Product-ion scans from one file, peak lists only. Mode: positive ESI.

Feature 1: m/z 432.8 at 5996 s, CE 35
284.1, 19 / 303.9, 19 / 321.1, 19
360.5, 18 / 368.2, 27 / 390.0, 23
414.3, 100 / 415.3, 22 / 416.7, 19
423.1, 20

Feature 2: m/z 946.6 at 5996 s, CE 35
460.5, 6 / 576.0, 7 / 699.6, 10
767.0, 6 / 806.2, 6 / 824.9, 5
885.7, 5 / 929.1, 100 / 929.9, 12
931.0, 5

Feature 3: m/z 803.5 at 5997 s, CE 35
643.3, 20 / 688.3, 39 / 690.7, 36
711.5, 48 / 720.7, 36 / 725.3, 42
732.7, 19 / 741.5, 48 / 786.8, 24
791.1, 100

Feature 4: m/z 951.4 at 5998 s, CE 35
695.0, 8 / 739.3, 8 / 765.6, 9
790.2, 11 / 883.9, 9 / 891.4, 16
933.8, 100 / 937.1, 13 / 938.3, 10
939.6, 11

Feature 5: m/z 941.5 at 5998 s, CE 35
686.7, 37 / 778.4, 59 / 780.6, 76
856.3, 56 / 868.2, 40 / 873.1, 52
876.8, 49 / 923.1, 100 / 929.7, 52
930.4, 68

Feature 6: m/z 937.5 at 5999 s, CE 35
461.4, 7 / 665.5, 6 / 814.9, 5
829.6, 17 / 859.3, 9 / 874.8, 4
920.0, 100 / 924.0, 12 / 924.7, 11
927.3, 7

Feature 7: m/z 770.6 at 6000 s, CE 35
750.3, 8 / 752.1, 6 / 752.8, 100
754.0, 6 / 754.9, 4 / 758.9, 4

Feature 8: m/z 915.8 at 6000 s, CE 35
631.5, 41 / 688.6, 100 / 689.6, 66
754.0, 48 / 803.6, 67 / 804.9, 43
840.4, 64 / 897.5, 46 / 903.8, 55
904.5, 63

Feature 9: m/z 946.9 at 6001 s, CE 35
775.8, 4 / 879.5, 6 / 926.5, 5
929.2, 100

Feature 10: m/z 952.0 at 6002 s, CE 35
784.3, 10 / 839.8, 12 / 843.4, 9
874.1, 12 / 876.2, 13 / 877.9, 14
885.8, 13 / 889.5, 11 / 934.2, 100
937.0, 17

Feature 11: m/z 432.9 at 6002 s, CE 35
323.0, 31 / 360.4, 30 / 361.6, 42
368.1, 65 / 372.1, 37 / 390.0, 28
414.2, 100 / 415.3, 46 / 423.4, 31
432.6, 34

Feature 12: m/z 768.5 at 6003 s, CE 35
750.7, 100 / 751.4, 7

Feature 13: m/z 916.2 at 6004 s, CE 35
441.1, 67 / 689.8, 100 / 748.5, 83
767.2, 63 / 840.6, 53 / 855.3, 89
856.4, 53 / 898.9, 57 / 901.8, 88
903.7, 67

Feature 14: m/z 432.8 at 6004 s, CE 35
361.2, 50 / 368.2, 52 / 370.3, 21
389.1, 31 / 391.1, 19 / 409.1, 19
414.3, 100 / 415.2, 43 / 421.2, 20
432.8, 27

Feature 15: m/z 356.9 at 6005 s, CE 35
267.0, 18 / 268.0, 25 / 284.9, 34
285.9, 65 / 287.0, 33 / 296.1, 100
338.3, 34 / 339.2, 26 / 347.1, 19
356.8, 24

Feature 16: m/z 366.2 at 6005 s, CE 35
251.0, 9 / 291.9, 100 / 305.1, 5
310.1, 59 / 321.9, 7 / 327.9, 4
348.1, 34 / 365.9, 23

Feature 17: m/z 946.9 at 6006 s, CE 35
882.1, 4 / 928.8, 25 / 929.5, 100
930.3, 5

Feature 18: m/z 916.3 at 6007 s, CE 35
421.0, 27 / 575.5, 58 / 767.5, 24
787.9, 36 / 793.2, 43 / 824.9, 23
846.6, 28 / 848.8, 41 / 871.4, 37
901.1, 100

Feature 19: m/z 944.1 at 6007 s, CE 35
813.1, 28 / 815.3, 23 / 851.8, 19
858.2, 34 / 880.3, 25 / 924.2, 44
925.7, 39 / 926.5, 54 / 928.1, 48
929.3, 100

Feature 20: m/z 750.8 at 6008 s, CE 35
467.2, 24 / 468.5, 41 / 475.3, 53
485.4, 31 / 508.6, 22 / 661.5, 43
665.6, 100 / 732.2, 53 / 733.2, 30
738.5, 36

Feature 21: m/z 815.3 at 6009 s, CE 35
475.4, 41 / 592.3, 54 / 620.5, 47
693.9, 100 / 697.6, 79 / 702.0, 68
703.3, 65 / 736.0, 43 / 796.6, 67
797.5, 72

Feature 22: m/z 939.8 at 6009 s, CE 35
717.6, 13 / 742.4, 9 / 790.7, 8
809.5, 15 / 830.5, 9 / 834.9, 9
871.8, 16 / 922.3, 100 / 924.0, 34
924.7, 11

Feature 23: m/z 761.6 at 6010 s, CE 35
741.0, 7 / 743.8, 100

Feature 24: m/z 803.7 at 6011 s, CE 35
460.5, 26 / 669.1, 23 / 688.5, 32
714.1, 44 / 734.7, 25 / 751.3, 24
785.7, 95 / 786.3, 100 / 787.4, 35
788.0, 31

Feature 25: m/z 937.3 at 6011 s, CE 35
592.0, 30 / 657.3, 68 / 817.6, 56
863.3, 18 / 864.3, 25 / 870.4, 22
875.1, 86 / 919.9, 100 / 923.2, 32
928.2, 21

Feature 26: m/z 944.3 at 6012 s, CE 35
648.0, 43 / 780.7, 73 / 852.5, 47
856.9, 52 / 859.7, 86 / 874.5, 43
883.7, 74 / 926.5, 100 / 931.0, 63
934.9, 48

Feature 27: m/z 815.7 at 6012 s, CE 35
487.3, 100 / 554.1, 27 / 589.6, 29
663.0, 31 / 687.4, 70 / 746.9, 56
796.1, 41 / 797.3, 46 / 798.7, 55
811.1, 43

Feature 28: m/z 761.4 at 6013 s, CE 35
741.0, 7 / 743.1, 21 / 743.8, 100
745.7, 6

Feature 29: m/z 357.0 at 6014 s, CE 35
268.2, 16 / 278.3, 19 / 284.9, 24
285.9, 38 / 287.0, 49 / 296.1, 100
301.1, 14 / 338.1, 44 / 339.3, 33
356.8, 45

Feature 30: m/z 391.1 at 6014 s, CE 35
278.5, 8 / 317.1, 7 / 334.1, 7
335.1, 11 / 349.2, 22 / 350.1, 6
367.0, 100 / 368.0, 17 / 372.1, 6
373.3, 9

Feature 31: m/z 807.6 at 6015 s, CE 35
597.0, 35 / 612.1, 28 / 695.9, 34
737.6, 22 / 743.8, 64 / 746.0, 50
788.2, 26 / 789.7, 100 / 790.5, 37
792.2, 31

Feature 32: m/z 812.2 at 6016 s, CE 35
583.5, 49 / 697.9, 48 / 732.7, 27
744.7, 48 / 768.4, 48 / 770.2, 47
793.2, 59 / 794.2, 81 / 796.6, 100
800.1, 67

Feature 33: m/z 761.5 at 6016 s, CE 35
740.9, 7 / 743.3, 48 / 743.9, 100
745.2, 6

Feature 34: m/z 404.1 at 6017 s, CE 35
270.1, 37 / 286.2, 41 / 287.2, 36
314.0, 35 / 333.2, 37 / 360.8, 100
385.3, 65 / 386.3, 70 / 394.9, 39
403.8, 93

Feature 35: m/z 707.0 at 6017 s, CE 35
575.5, 5 / 687.9, 100 / 689.4, 27
690.1, 26 / 691.5, 19 / 693.6, 56
694.8, 5

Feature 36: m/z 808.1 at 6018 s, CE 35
532.6, 28 / 540.4, 38 / 743.1, 25
744.2, 30 / 788.8, 83 / 790.1, 87
791.0, 72 / 792.0, 81 / 793.1, 100
794.9, 27

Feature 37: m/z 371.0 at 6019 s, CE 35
310.2, 28 / 326.3, 25 / 327.7, 30
328.9, 33 / 347.8, 40 / 352.2, 100
353.2, 89 / 355.5, 47 / 366.7, 24
371.0, 71

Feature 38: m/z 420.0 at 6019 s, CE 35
274.8, 43 / 293.1, 19 / 346.4, 24
348.2, 35 / 363.2, 19 / 378.4, 22
401.3, 37 / 402.2, 100 / 403.2, 71
419.8, 21

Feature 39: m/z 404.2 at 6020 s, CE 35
270.1, 34 / 289.8, 36 / 328.1, 30
340.1, 34 / 346.4, 36 / 362.8, 30
380.7, 40 / 385.3, 73 / 386.3, 100
394.9, 67

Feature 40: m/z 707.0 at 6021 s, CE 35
687.7, 100 / 688.7, 16 / 689.3, 39
690.0, 44 / 691.1, 19 / 691.8, 6
693.5, 52 / 694.7, 8 / 695.5, 8

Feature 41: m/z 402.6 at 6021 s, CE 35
261.5, 30 / 286.1, 23 / 329.9, 27
342.2, 40 / 346.2, 21 / 358.0, 26
361.0, 28 / 378.8, 66 / 384.2, 100
385.3, 49

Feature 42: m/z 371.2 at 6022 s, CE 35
214.9, 76 / 300.5, 33 / 314.9, 35
326.9, 35 / 329.2, 36 / 347.8, 51
352.4, 58 / 353.4, 100 / 360.7, 26
370.8, 87

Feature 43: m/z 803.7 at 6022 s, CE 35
647.7, 19 / 689.3, 15 / 744.7, 23
783.6, 30 / 785.7, 90 / 786.4, 22
787.0, 27 / 788.4, 100 / 789.4, 23
791.3, 31

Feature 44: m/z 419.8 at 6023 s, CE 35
274.4, 51 / 293.1, 34 / 346.2, 28
348.1, 33 / 366.0, 30 / 378.0, 37
395.4, 36 / 401.3, 74 / 402.3, 100
419.9, 38

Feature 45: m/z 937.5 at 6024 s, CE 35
618.7, 4 / 919.8, 100 / 923.3, 19
928.1, 4

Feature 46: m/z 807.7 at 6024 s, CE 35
606.2, 42 / 715.0, 33 / 743.9, 44
748.8, 34 / 788.1, 100 / 789.5, 87
790.5, 25 / 792.3, 67 / 794.2, 47
795.5, 88

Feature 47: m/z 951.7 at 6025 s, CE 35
695.3, 8 / 696.7, 8 / 704.6, 11
881.8, 8 / 891.4, 9 / 934.0, 100
935.3, 12 / 937.4, 11 / 938.3, 8
951.8, 14

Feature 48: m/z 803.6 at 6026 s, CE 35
345.3, 17 / 587.2, 13 / 688.6, 27
723.9, 12 / 783.9, 31 / 786.0, 100
787.9, 78 / 788.6, 16 / 790.2, 27
795.3, 11

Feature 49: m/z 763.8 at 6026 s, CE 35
743.3, 14 / 745.5, 5 / 746.1, 100
747.5, 4

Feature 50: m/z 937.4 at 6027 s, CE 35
917.2, 7 / 920.0, 100 / 921.1, 9

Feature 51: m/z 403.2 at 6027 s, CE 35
288.5, 25 / 332.1, 32 / 359.2, 27
361.9, 26 / 362.9, 31 / 379.8, 53
384.3, 56 / 385.3, 100 / 393.6, 25
403.2, 62

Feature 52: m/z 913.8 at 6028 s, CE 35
569.4, 64 / 727.0, 61 / 743.1, 62
767.6, 94 / 798.6, 61 / 824.3, 100
850.6, 74 / 896.3, 95 / 896.9, 87
898.3, 88

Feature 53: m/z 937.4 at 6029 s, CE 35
919.9, 100

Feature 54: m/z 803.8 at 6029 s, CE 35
542.1, 21 / 688.6, 27 / 738.9, 42
745.7, 21 / 784.7, 25 / 786.0, 81
788.2, 100 / 788.9, 50 / 789.9, 51
791.3, 24

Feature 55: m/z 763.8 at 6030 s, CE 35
743.4, 12 / 746.1, 100 / 747.3, 6

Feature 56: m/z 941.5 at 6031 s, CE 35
451.2, 34 / 709.5, 35 / 782.1, 27
866.6, 21 / 870.4, 26 / 883.4, 27
894.7, 36 / 921.4, 58 / 924.0, 100
926.7, 30

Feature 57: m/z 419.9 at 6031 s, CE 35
274.8, 33 / 301.4, 26 / 360.2, 28
363.3, 38 / 376.1, 28 / 396.9, 26
401.2, 40 / 402.3, 100 / 403.1, 31
420.0, 35

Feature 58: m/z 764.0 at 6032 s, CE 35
743.4, 12 / 746.3, 100

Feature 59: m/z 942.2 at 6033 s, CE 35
775.0, 5 / 816.6, 8 / 832.3, 5
878.2, 8 / 881.1, 7 / 921.9, 39
924.7, 100 / 925.8, 27 / 926.6, 7
928.8, 8

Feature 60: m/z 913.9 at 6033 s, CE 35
569.5, 45 / 636.8, 53 / 687.3, 40
722.5, 60 / 782.9, 41 / 831.0, 40
838.4, 45 / 839.1, 56 / 895.1, 100
898.3, 85

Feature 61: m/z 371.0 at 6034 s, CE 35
214.9, 100 / 258.9, 18 / 296.3, 17
326.1, 19 / 344.1, 18 / 347.9, 31
352.2, 68 / 353.3, 58 / 368.8, 21
370.8, 61

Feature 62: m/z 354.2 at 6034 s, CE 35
282.9, 35 / 301.0, 33 / 309.1, 42
310.2, 95 / 313.0, 54 / 331.1, 62
335.5, 35 / 336.1, 44 / 337.1, 80
353.9, 100

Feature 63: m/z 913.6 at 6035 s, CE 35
541.2, 63 / 569.6, 47 / 576.3, 45
767.6, 67 / 771.5, 55 / 800.7, 84
895.3, 89 / 896.0, 100 / 900.3, 81
904.3, 47

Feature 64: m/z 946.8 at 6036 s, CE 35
929.1, 100

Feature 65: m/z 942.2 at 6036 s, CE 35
563.5, 6 / 715.8, 5 / 741.5, 6
854.4, 9 / 897.9, 6 / 921.8, 56
924.7, 100 / 927.3, 6 / 928.0, 5
929.2, 6

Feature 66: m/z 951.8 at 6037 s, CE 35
725.1, 9 / 781.4, 6 / 878.6, 7
888.4, 17 / 890.7, 8 / 931.6, 16
933.6, 19 / 934.4, 100 / 936.9, 39
939.0, 7

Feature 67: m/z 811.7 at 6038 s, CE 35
743.0, 21 / 766.8, 15 / 767.7, 14
791.4, 18 / 793.5, 72 / 794.3, 63
796.5, 100 / 797.6, 13 / 798.8, 16
800.1, 28

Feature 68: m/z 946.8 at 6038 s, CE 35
929.2, 100

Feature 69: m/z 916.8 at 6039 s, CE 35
731.9, 41 / 755.1, 56 / 773.9, 44
777.2, 35 / 831.3, 41 / 838.6, 68
884.4, 26 / 898.7, 100 / 901.1, 39
902.6, 38

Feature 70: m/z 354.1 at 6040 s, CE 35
282.5, 37 / 283.2, 39 / 310.0, 56
313.0, 40 / 330.3, 55 / 335.4, 73
336.2, 100 / 337.2, 97 / 344.3, 36
354.2, 43

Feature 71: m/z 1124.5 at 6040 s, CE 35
860.9, 47 / 906.2, 58 / 907.6, 49
910.6, 41 / 978.3, 51 / 1039.6, 85
1054.1, 90 / 1105.9, 39 / 1107.4, 100
1108.6, 78

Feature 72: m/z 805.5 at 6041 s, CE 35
530.5, 21 / 577.8, 57 / 593.2, 24
741.3, 38 / 762.4, 54 / 787.7, 100
788.5, 27 / 789.4, 42 / 791.9, 40
805.7, 34

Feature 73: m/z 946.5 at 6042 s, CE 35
928.8, 100

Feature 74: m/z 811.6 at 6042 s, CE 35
586.5, 5 / 722.7, 5 / 742.6, 9
794.0, 49 / 796.4, 100 / 797.2, 9
798.2, 6 / 799.3, 14 / 805.1, 4

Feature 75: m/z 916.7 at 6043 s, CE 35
677.4, 87 / 842.5, 51 / 843.6, 84
844.8, 51 / 853.4, 58 / 854.5, 48
857.8, 65 / 897.5, 84 / 899.4, 90
904.9, 100

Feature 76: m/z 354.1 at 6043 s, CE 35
264.0, 40 / 294.1, 43 / 313.0, 73
330.9, 40 / 335.5, 43 / 336.2, 90
337.0, 100 / 344.7, 59 / 351.0, 42
353.9, 54

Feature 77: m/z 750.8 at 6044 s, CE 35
467.2, 30 / 468.3, 37 / 475.3, 45
485.4, 43 / 508.5, 23 / 565.7, 42
661.5, 44 / 665.6, 100 / 732.8, 39
738.8, 27

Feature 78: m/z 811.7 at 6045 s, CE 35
793.9, 21 / 794.5, 8 / 795.7, 9
796.5, 100 / 797.9, 8

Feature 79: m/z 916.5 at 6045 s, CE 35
688.9, 43 / 696.2, 71 / 754.1, 70
832.7, 47 / 848.4, 68 / 854.3, 62
896.4, 78 / 899.6, 100 / 903.7, 76
904.7, 47

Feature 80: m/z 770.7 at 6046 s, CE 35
752.9, 100 / 758.1, 4 / 758.8, 5

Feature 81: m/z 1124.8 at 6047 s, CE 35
601.4, 31 / 812.7, 100 / 870.3, 40
898.2, 44 / 927.5, 43 / 943.2, 34
966.7, 34 / 973.2, 52 / 985.1, 34
1053.4, 35

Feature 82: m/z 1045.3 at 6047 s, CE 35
587.4, 100 / 588.6, 28 / 700.1, 37
803.4, 24 / 813.5, 35 / 880.4, 21
927.3, 24 / 957.7, 24 / 1026.7, 71
1028.4, 62

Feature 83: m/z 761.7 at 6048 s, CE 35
741.1, 6 / 743.9, 100 / 745.8, 4

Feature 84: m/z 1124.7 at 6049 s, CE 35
812.5, 80 / 837.4, 62 / 924.7, 100
931.6, 61 / 959.0, 69 / 972.2, 57
980.7, 84 / 983.5, 66 / 1106.4, 79
1108.9, 72

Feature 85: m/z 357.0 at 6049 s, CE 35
268.9, 31 / 285.0, 23 / 286.9, 100
296.2, 39 / 297.0, 30 / 301.1, 22
312.7, 58 / 338.2, 54 / 339.3, 82
357.0, 28

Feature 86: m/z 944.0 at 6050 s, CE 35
753.6, 4 / 851.8, 9 / 879.0, 7
882.1, 5 / 925.8, 17 / 926.5, 100
929.6, 9 / 939.5, 4

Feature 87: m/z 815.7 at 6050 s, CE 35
637.8, 44 / 650.6, 89 / 678.2, 47
690.0, 50 / 723.5, 76 / 746.7, 66
751.2, 61 / 797.7, 62 / 798.4, 49
800.8, 100

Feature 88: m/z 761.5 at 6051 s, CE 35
740.9, 6 / 743.8, 100

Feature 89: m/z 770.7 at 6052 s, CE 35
752.2, 7 / 752.9, 100 / 753.7, 9
756.9, 5

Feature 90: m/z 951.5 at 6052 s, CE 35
688.7, 6 / 839.9, 9 / 889.8, 8
907.3, 13 / 933.7, 100 / 935.4, 9
936.2, 6 / 938.4, 7 / 939.3, 8
947.7, 8

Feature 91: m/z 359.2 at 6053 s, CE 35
298.7, 100 / 299.8, 14 / 315.2, 32
315.9, 17 / 317.1, 15 / 317.8, 20
335.9, 24 / 341.1, 40 / 346.6, 15
355.7, 16

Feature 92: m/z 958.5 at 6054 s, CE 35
632.4, 19 / 758.2, 20 / 828.9, 15
834.5, 21 / 835.2, 42 / 880.2, 26
886.8, 17 / 892.6, 32 / 940.7, 100
946.3, 23

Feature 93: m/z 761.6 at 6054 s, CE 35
741.0, 7 / 743.8, 100 / 744.9, 6

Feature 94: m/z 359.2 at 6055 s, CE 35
271.2, 14 / 289.0, 13 / 299.0, 100
303.0, 19 / 315.8, 16 / 316.9, 20
335.9, 20 / 340.6, 37 / 341.3, 52
350.0, 16

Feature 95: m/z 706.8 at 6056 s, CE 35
295.8, 5 / 645.6, 5 / 687.7, 100
688.6, 17 / 689.5, 27 / 690.8, 6
692.6, 6 / 693.5, 63 / 694.9, 14
697.8, 8

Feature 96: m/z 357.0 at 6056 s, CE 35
269.0, 25 / 284.9, 23 / 285.9, 41
287.0, 100 / 296.3, 63 / 312.7, 26
333.7, 20 / 338.4, 53 / 339.3, 40
357.0, 48

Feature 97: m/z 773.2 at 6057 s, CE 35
752.7, 5 / 754.7, 4 / 755.4, 100

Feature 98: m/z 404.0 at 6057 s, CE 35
283.3, 22 / 287.5, 19 / 339.3, 27
340.2, 18 / 343.0, 25 / 359.9, 20
362.0, 21 / 385.1, 100 / 386.3, 43
404.0, 42

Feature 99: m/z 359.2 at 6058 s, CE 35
295.5, 21 / 298.8, 100 / 317.0, 44
332.9, 23 / 335.6, 32 / 340.6, 48
341.3, 30 / 342.2, 20 / 356.9, 20
359.5, 20

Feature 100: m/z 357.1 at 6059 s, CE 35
271.1, 17 / 285.0, 43 / 286.8, 100
295.8, 19 / 296.5, 16 / 338.3, 19
339.2, 61 / 347.9, 18 / 354.1, 25
356.8, 43
